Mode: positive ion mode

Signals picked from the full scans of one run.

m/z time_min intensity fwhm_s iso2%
147.078 1.24 5.5e1 5 -
397.026 1.27 2.7e1 3 -
396.016 1.28 3.5e1 2 -
738.086 1.28 2.0e1 6 -
490.155 1.29 2.2e1 5 -
514.095 1.29 6.6e1 2 -
127.042 1.29 4.1e1 10 -
136.066 1.30 3.9e1 6 -
157.016 1.31 3.8e1 7 -
278.012 1.31 1.9e1 4 -
217.126 1.32 8.1e1 3 -
112.055 1.32 6.7e1 4 -
645.106 1.32 2.8e1 3 -
115.044 1.33 3.0e1 14 -
382.064 1.34 4.6e1 8 -
148.061 1.34 5.4e1 6 -
276.112 1.34 1.7e1 4 -
128.955 1.35 1.7e1 7 -
408.980 1.35 1.6e1 5 -
113.970 1.37 2.1e1 10 -
111.012 1.37 1.5e1 6 -
419.935 1.38 1.5e1 6 -
492.140 1.39 1.7e1 7 -
158.961 1.40 2.2e1 4 -
433.962 1.40 1.6e1 3 -
123.060 1.41 4.2e1 3 -
314.979 1.41 1.6e1 4 -
203.051 1.41 1.5e1 4 -
104.060 1.42 4.7e1 5 -
134.048 1.45 2.2e1 4 -
111.018 1.45 2.0e1 4 -
308.084 1.48 1.5e1 4 -
125.027 1.49 6.7e1 4 -
450.963 1.49 6.7e1 4 -
143.037 1.49 6.2e1 5 -
141.020 1.49 5.1e1 5 -
189.039 1.49 2.5e1 7 -
187.028 1.49 2.0e1 5 -
462.958 1.50 7.9e1 3 -
222.058 1.50 6.3e1 6 -
